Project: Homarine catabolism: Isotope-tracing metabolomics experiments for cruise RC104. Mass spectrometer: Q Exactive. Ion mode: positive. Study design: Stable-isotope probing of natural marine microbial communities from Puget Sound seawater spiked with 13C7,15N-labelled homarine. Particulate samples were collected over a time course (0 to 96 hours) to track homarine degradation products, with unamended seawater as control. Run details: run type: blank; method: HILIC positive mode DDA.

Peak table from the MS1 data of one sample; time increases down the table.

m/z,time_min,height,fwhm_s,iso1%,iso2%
92.0329,4.59,6.1e3,28,-,-
255.1642,4.61,8.5e3,21,-,-
202.9178,4.61,6.6e3,65,-,-
226.1282,4.64,3.2e4,37,-,-
217.1585,4.64,9.5e3,56,-,-
162.1487,4.64,8.5e3,24,-,-
163.0963,4.64,6.3e3,38,-,-
192.0766,4.66,2.6e4,28,-,-
112.0620,4.66,1.4e4,32,-,-
213.0931,4.66,6.0e3,52,-,-
136.9708,4.71,8.0e3,211,-,-
131.0815,4.71,5.8e3,15,-,-
242.2224,4.74,2.5e4,108,-,-
94.5459,4.74,1.6e4,21,-,-
272.2581,4.74,7.1e3,194,-,-
159.0876,4.76,2.3e4,28,-,-
232.9366,4.76,5.5e3,19,-,-
124.0412,4.78,3.2e4,106,-,-
87.0558,4.78,1.4e4,41,-,-
354.3362,4.81,7.1e3,138,-,-
344.2985,4.81,6.5e3,74,-,-
199.1692,4.83,7.8e3,237,-,-
140.1433,4.86,1.8e4,34,-,-
102.1280,4.86,5.9e3,35,-,-
88.0220,4.91,6.4e3,78,-,-
257.2220,4.91,5.5e3,106,-,-
120.1020,4.93,1.8e4,22,-,-
142.1168,4.93,9.2e3,28,-,-
268.1037,4.93,8.6e3,40,-,-
82.5376,4.93,5.5e3,33,-,-
209.1028,4.95,2.9e4,16,-,-
153.0657,4.95,5.5e3,12,-,-
148.0966,4.98,1.3e4,13,-,-
232.1541,4.98,6.8e3,80,-,-
152.0705,4.98,6.0e3,12,-,-
130.9665,4.98,5.7e3,80,-,-
213.1385,5.00,7.1e3,139,-,-
174.1852,5.00,6.8e3,89,-,-
385.3614,5.00,6.4e3,219,-,-
302.3050,5.00,6.4e3,120,-,-
233.1898,5.00,6.2e3,54,-,-
149.9307,5.02,1.5e4,61,-,-
258.1697,5.02,6.6e3,44,-,-
160.9013,5.02,6.2e3,71,-,-
95.0495,5.05,1.0e4,21,-,-
610.1834,5.05,6.5e3,235,-,-
171.0763,5.05,6.4e3,43,-,-
214.1799,5.08,5.8e3,37,-,-
155.1066,5.08,5.6e3,22,-,-
148.0966,5.15,1.9e4,11,-,-
94.5460,5.17,1.9e4,31,-,-
181.1626,5.20,7.1e3,228,-,-
73.5324,5.20,6.5e3,21,-,-
148.0966,5.22,1.9e4,9,-,-
246.2425,5.22,5.8e3,44,-,-
293.8955,5.27,1.2e4,51,-,-
493.3267,5.27,1.0e4,179,-,-
126.0663,5.27,6.7e3,89,-,-
238.1800,5.27,6.1e3,28,-,-
228.1229,5.27,5.9e3,71,-,-
277.9217,5.30,2.1e4,52,-,-
168.0253,5.30,1.6e4,57,-,-
208.9183,5.30,1.5e4,60,-,-
131.0427,5.30,1.4e4,55,-,-
240.2320,5.30,7.3e3,278,-,-
399.3576,5.30,6.1e3,143,-,-
65.0267,5.32,1.3e4,249,-,-
404.0318,5.32,1.3e4,62,-,-
154.1185,5.32,1.3e4,36,-,-
420.3314,5.32,8.0e3,170,-,-
137.0651,5.32,7.1e3,31,-,-
192.9444,5.35,3.1e4,64,-,-
399.3940,5.35,8.3e3,145,-,-
259.1691,5.35,8.1e3,80,-,-
385.9750,5.35,6.6e3,43,-,-
116.1072,5.37,1.8e4,33,-,-
147.9309,5.40,1.4e4,75,-,-
300.9976,5.40,1.4e4,46,-,-
362.8992,5.40,9.5e3,51,-,-
284.2945,5.40,7.0e3,200,-,-
209.0519,5.42,2.8e4,61,-,-
195.1227,5.42,1.4e4,46,-,-
170.1538,5.42,7.5e3,194,-,-
264.1592,5.42,6.3e3,98,-,-
148.9933,5.45,2.5e4,55,-,-
209.1030,5.45,1.3e4,24,-,-
124.0951,5.45,8.3e3,265,-,-
319.0543,5.47,2.6e4,87,-,-
536.1651,5.47,1.1e4,259,-,-
427.1077,5.47,7.7e3,46,-,-
213.0943,5.47,7.1e3,47,-,-
225.0293,5.47,7.1e3,54,-,-
79.0422,5.47,6.8e3,52,-,-
324.0735,5.47,6.0e3,28,-,-
316.9716,5.50,6.6e3,36,-,-
123.9408,5.52,2.5e4,67,-,-
216.0201,5.52,1.3e4,48,-,-
143.0814,5.52,1.1e4,43,-,-
306.1808,5.52,7.3e3,259,-,-
130.1227,5.52,5.9e3,62,-,-
680.4795,5.55,7.4e3,253,-,-
193.0947,5.55,6.6e3,182,-,-
94.5458,5.57,2.2e4,46,-,-
259.1650,5.57,1.2e4,56,-,-
296.0454,5.57,7.6e3,313,-,-
171.1378,5.57,7.2e3,227,-,-
210.1237,5.57,7.1e3,24,-,-
335.0281,5.57,5.6e3,68,-,-
84.0579,5.65,2.6e4,156,-,-
288.2894,5.65,1.0e4,43,-,-
213.0940,5.65,7.2e3,12,-,-
221.1364,5.67,7.5e3,231,-,-
184.0029,5.67,6.7e3,42,-,-
148.1331,5.69,1.0e4,27,-,-
312.2292,5.69,8.3e3,288,-,-
117.0660,5.72,1.3e4,68,-,-
355.3679,5.72,1.0e4,246,-,-
475.2968,5.72,7.8e3,231,-,-
140.0817,5.72,5.8e3,8,-,-
521.3581,5.74,8.9e3,87,-,-
371.3628,5.74,6.5e3,149,-,-
176.1433,5.77,9.3e3,307,-,-
262.1647,5.80,7.3e3,51,-,-
198.1124,5.80,5.9e3,51,-,-
213.0931,5.80,5.7e3,36,-,-
126.0914,5.82,6.2e3,169,-,-
82.0487,5.84,5.9e3,64,-,-
344.2986,5.87,7.5e3,117,-,-
67.0298,5.87,5.5e3,121,-,-
60.0581,5.87,5.5e3,63,-,-
227.1540,5.89,6.5e3,252,-,-
240.1421,5.94,2.6e4,277,-,-
275.1751,5.99,1.0e4,149,-,-
190.1017,5.99,7.3e3,25,-,-
172.1694,6.02,9.8e3,36,-,-
156.1131,6.02,7.6e3,61,-,-
247.1650,6.02,7.3e3,246,-,-
222.1123,6.02,5.6e3,28,-,-
182.0811,6.04,8.3e3,74,-,-
167.1066,6.04,7.0e3,96,-,-
163.0753,6.04,5.5e3,62,-,-
159.0303,6.07,7.7e3,149,-,-
232.9367,6.07,7.1e3,62,-,-
195.1227,6.09,1.2e4,15,-,-
95.0495,6.09,1.0e4,49,-,-
139.0726,6.09,1.0e4,29,-,-
278.2023,6.09,8.1e3,140,-,-
144.0750,6.12,2.4e4,27,-,-
141.0737,6.12,1.9e4,24,-,-
134.1175,6.12,1.3e4,40,-,-
213.0943,6.12,6.8e3,34,-,-
151.1229,6.12,6.4e3,62,-,-
427.3890,6.12,6.1e3,160,-,-
237.1959,6.12,5.8e3,74,-,-
143.0653,6.14,1.4e4,24,-,-
176.1280,6.14,7.5e3,33,-,-
334.3100,6.14,7.1e3,244,-,-
142.0800,6.17,6.4e3,21,-,-
211.1692,6.19,6.6e3,161,-,-
142.0620,6.19,6.0e3,16,-,-
132.0556,6.22,7.3e3,41,-,-
226.1800,6.24,1.4e4,291,-,-
101.0826,6.24,8.9e3,53,-,-
244.1905,6.24,7.8e3,370,-,-
184.0941,6.24,7.7e3,35,-,-
140.1069,6.24,6.6e3,135,-,-
158.1175,6.24,5.6e3,46,-,-
212.1491,6.29,9.0e3,25,-,-
242.1578,6.29,7.6e3,149,-,-
245.1494,6.29,6.2e3,112,-,-
150.1124,6.29,6.2e3,21,-,-
371.3265,6.31,1.2e4,243,-,-
189.0733,6.34,1.3e4,25,-,-
428.2751,6.36,1.1e4,234,-,-
274.1217,6.36,9.2e3,18,-,-
304.2843,6.36,7.5e3,114,-,-
222.1487,6.39,5.6e3,85,-,-
102.0665,6.41,1.9e4,22,-,-
398.3738,6.41,1.2e4,21,-,-
95.0495,6.41,1.0e4,28,-,-
183.0727,6.41,7.7e3,21,-,-
231.2510,6.41,6.3e3,44,-,-
193.0947,6.41,6.2e3,44,-,-
96.0448,6.41,6.0e3,34,-,-
165.0621,6.43,2.6e4,29,-,-
164.0351,6.43,6.6e3,18,-,-
140.9592,6.46,2.9e4,25,-,-
199.1076,6.46,2.1e4,25,-,-
225.9366,6.49,1.2e4,25,-,-
240.1705,6.49,7.6e3,125,-,-
213.0941,6.51,7.6e3,12,-,-
173.1300,6.51,7.0e3,13,-,-
170.1538,6.53,5.6e3,31,-,-
304.2479,6.56,8.4e3,345,-,-
180.9517,6.56,6.3e3,16,-,-
358.2009,6.56,6.0e3,121,-,-
103.0546,6.56,5.6e3,25,-,-
94.5460,6.58,2.8e4,31,-,-
173.1302,6.58,9.1e3,21,-,-
103.0506,6.58,9.0e3,21,-,-
316.2843,6.58,8.7e3,90,-,-
127.1248,6.58,7.8e3,31,-,-
233.9146,6.61,8.9e3,182,-,-
167.0895,6.61,8.0e3,31,-,-
128.1310,6.63,3.3e4,31,12,-
195.1227,6.63,9.5e3,12,-,-
95.0494,6.66,8.9e3,6,-,-
79.0422,6.66,5.8e3,9,-,-
210.1335,6.71,1.5e4,25,-,-
147.9592,6.71,1.0e4,90,-,-
94.5464,6.73,2.5e4,19,-,-
195.1227,6.73,1.5e4,7,-,-
313.1754,6.73,1.2e4,305,-,-
236.0733,6.73,8.8e3,315,-,-
475.2969,6.73,6.7e3,21,-,-
182.1022,6.76,2.9e4,27,-,-
165.0756,6.76,1.3e4,28,-,-
109.0763,6.76,8.7e3,382,-,-
148.0344,6.76,6.2e3,32,-,-
83.0861,6.78,6.3e3,43,-,-
163.0753,6.83,5.9e3,36,-,-
213.0940,6.85,8.5e3,35,-,-
195.1225,6.88,8.1e3,13,-,-
188.1280,6.88,5.7e3,26,-,-
142.0862,6.93,1.2e4,40,-,-
94.5463,6.98,3.3e4,15,-,-
188.0269,6.98,6.3e3,47,-,-
160.9013,6.98,6.1e3,57,-,-
95.0495,7.00,1.2e4,19,-,-
170.1287,7.00,7.4e3,240,-,-
304.2842,7.00,5.6e3,31,-,-
168.9459,7.03,1.0e4,92,-,-
128.1434,7.03,6.1e3,29,-,-
115.0868,7.03,6.0e3,12,-,-
195.1227,7.05,1.1e4,10,-,-
162.1123,7.05,9.1e3,10,-,-
237.1959,7.05,6.8e3,25,-,-
95.0492,7.08,1.0e4,10,-,-
160.0227,7.08,6.4e3,20,-,-
176.1280,7.10,2.1e4,26,-,-
106.9719,7.10,7.3e3,60,-,-
96.0448,7.10,5.6e3,20,-,-
202.9214,7.13,9.6e3,80,-,-
203.9555,7.15,1.0e4,29,-,-
166.9748,7.15,8.5e3,60,-,-
143.0814,7.15,7.0e3,47,-,-
234.9176,7.17,6.9e3,70,-,-
78.9563,7.20,1.8e4,108,-,-
231.9290,7.20,1.2e4,61,-,-
232.9629,7.20,9.9e3,81,-,-
330.2635,7.20,7.6e3,138,-,-
60.0579,7.22,6.8e3,21,-,-
147.0803,7.22,5.8e3,88,-,-
126.1027,7.24,1.7e4,17,-,-
195.1225,7.24,9.7e3,13,-,-
399.3940,7.24,5.8e3,19,-,-
95.0493,7.27,1.3e4,11,-,-
187.9447,7.27,9.3e3,40,-,-
127.4441,7.27,7.6e3,8,-,-
126.7029,7.27,7.0e3,14,-,-
102.5359,7.27,6.2e3,9,-,-
160.0604,7.29,1.1e4,35,-,-
93.0344,7.29,8.2e3,87,-,-
114.1046,7.29,7.5e3,59,-,-
62.9824,7.32,3.5e4,125,-,-
162.1123,7.32,2.5e4,14,-,-
206.0249,7.32,1.5e4,94,-,-
213.0944,7.32,1.1e4,32,-,-
165.0638,7.32,7.8e3,39,-,-
229.1909,7.32,6.9e3,294,-,-
217.1069,7.32,6.8e3,37,-,-
140.0818,7.32,6.6e3,115,-,-
88.0220,7.32,6.1e3,109,-,-
338.1601,7.34,3.0e4,20,-,-
85.0514,7.34,2.7e4,18,-,-
184.0637,7.34,2.6e4,21,-,-
226.9364,7.34,1.7e4,70,-,-
212.0327,7.34,9.4e3,80,-,-
286.1474,7.34,8.5e3,18,-,-
273.1264,7.34,6.9e3,178,-,-
306.1808,7.34,5.7e3,7,-,-
340.1547,7.36,3.4e4,20,-,-
271.9965,7.36,9.0e3,43,-,-
228.2069,7.36,7.6e3,55,-,-
140.1069,7.36,6.4e3,29,-,-
162.1124,7.38,2.2e4,11,-,-
202.9178,7.38,1.6e4,97,-,-
340.0285,7.38,9.3e3,55,-,-
151.0116,7.38,9.3e3,152,-,-
128.0808,7.38,8.2e3,44,-,-
226.2105,7.38,7.1e3,144,-,-
242.9103,7.38,5.7e3,36,-,-
195.1222,7.41,8.0e3,7,-,-
128.0811,7.41,6.2e3,18,-,-
172.1807,7.41,5.9e3,29,-,-
133.0971,7.41,5.9e3,17,-,-
251.2228,7.41,5.8e3,29,-,-
150.1124,7.43,1.1e4,30,-,-
256.0587,7.43,8.5e3,80,-,-
292.9079,7.43,7.6e3,74,-,-
88.1126,7.45,3.4e4,20,-,-
122.9699,7.45,1.1e4,95,-,-
235.9128,7.45,9.4e3,63,-,-
131.0815,7.45,8.3e3,86,-,-
111.0668,7.45,6.9e3,67,-,-
174.1852,7.45,6.2e3,83,-,-
112.0508,7.50,3.5e4,37,-,-
152.0705,7.50,7.4e3,40,-,-
157.0971,7.50,7.4e3,124,-,-
284.9268,7.50,6.6e3,62,-,-
60.0581,7.53,7.4e3,23,-,-
291.0682,7.53,7.3e3,109,-,-
239.1419,7.53,6.3e3,15,-,-
95.0495,7.55,1.3e4,33,-,-
242.2224,7.60,6.1e3,20,-,-
195.0878,7.63,1.6e4,195,-,-
180.1018,7.63,6.8e3,57,-,-
128.0818,7.63,6.6e3,30,-,-
126.0663,7.63,6.5e3,29,-,-
120.1021,7.65,1.2e4,20,-,-
165.0638,7.65,1.1e4,25,-,-
274.0567,7.67,2.1e4,111,-,-
110.0603,7.67,5.8e3,14,-,-
162.9289,7.69,1.1e4,113,-,-
77.0392,7.69,6.0e3,11,-,-
130.1339,7.69,5.6e3,22,-,-
168.1229,7.72,5.8e3,25,-,-
133.1053,7.72,5.8e3,30,-,-
103.0506,7.74,6.4e3,40,-,-
289.9581,7.74,6.3e3,42,-,-
207.0589,7.77,1.9e4,113,-,-
188.9415,7.77,9.3e3,103,-,-
103.9559,7.77,7.7e3,108,-,-
221.0919,7.77,7.0e3,17,-,-
195.1222,7.79,8.4e3,22,-,-
330.2635,7.79,5.6e3,31,-,-
247.1650,7.84,5.8e3,39,-,-
196.0803,7.87,1.1e4,131,-,-
130.9665,7.87,9.0e3,120,-,-
167.0127,7.87,7.3e3,44,-,-
242.2224,7.87,5.7e3,7,-,-
153.0327,7.89,5.9e3,27,-,-
273.1264,7.89,5.8e3,27,-,-
233.0381,7.91,1.4e4,19,-,-
275.0985,7.91,1.1e4,24,-,-
259.1690,7.91,5.5e3,38,-,-
137.9838,7.94,2.5e4,110,-,-
171.0278,7.94,1.9e4,14,-,-
234.0722,7.94,1.0e4,19,-,-
119.0834,7.94,8.6e3,17,-,-
176.1393,7.94,8.3e3,14,-,-
86.0969,7.96,3.3e4,43,-,-
130.0499,7.96,3.0e4,17,-,-
134.0690,7.96,9.4e3,18,-,-
317.0778,7.96,8.9e3,111,-,-
261.9459,7.96,8.0e3,97,-,-
90.0667,7.98,3.5e4,16,-,-
146.0810,7.98,2.1e4,21,-,-
128.0707,7.98,1.5e4,37,-,-
111.0443,7.98,8.7e3,22,-,-
141.1385,7.98,6.2e3,28,-,-
213.0944,8.01,1.3e4,77,-,-
199.1886,8.01,6.1e3,14,-,-
77.0392,8.01,6.0e3,8,-,-
136.9708,8.01,5.8e3,17,-,-
102.5358,8.01,5.5e3,20,-,-
296.0455,8.03,6.9e3,24,-,-
181.1626,8.03,6.8e3,8,-,-
96.0448,8.03,6.3e3,57,-,-
210.0582,8.03,6.3e3,40,-,-
95.0495,8.05,1.5e4,20,-,-
115.0588,8.05,1.2e4,46,-,-
102.0665,8.08,8.5e3,31,-,-
333.0811,8.08,7.0e3,43,-,-
114.0664,8.08,6.4e3,37,-,-
113.0712,8.08,5.8e3,41,-,-
141.0657,8.10,1.9e4,29,-,-
166.1073,8.10,1.5e4,21,-,-
226.1035,8.10,9.9e3,89,-,-
191.1389,8.10,6.9e3,33,-,-
102.1281,8.13,2.6e4,29,-,-
110.0603,8.13,6.4e3,29,-,-
198.0760,8.15,1.7e4,21,-,-
167.1542,8.15,6.3e3,24,-,-
140.0155,8.15,5.7e3,32,-,-
114.1046,8.15,5.7e3,13,-,-
137.0457,8.17,9.3e3,23,-,-
153.0505,8.17,7.9e3,90,-,-
192.0617,8.17,6.9e3,68,-,-
123.0553,8.19,7.7e3,63,-,-
118.1228,8.19,7.2e3,35,-,-
190.0498,8.19,6.7e3,23,-,-
128.1070,8.19,6.5e3,22,-,-
275.0907,8.22,3.3e4,99,-,-
161.9987,8.22,1.2e4,103,-,-
163.0752,8.22,7.6e3,11,-,-
144.0517,8.22,7.0e3,10,-,-
288.9240,8.22,6.8e3,86,-,-
198.1123,8.24,5.5e3,13,-,-
166.0497,8.26,2.0e4,82,-,-
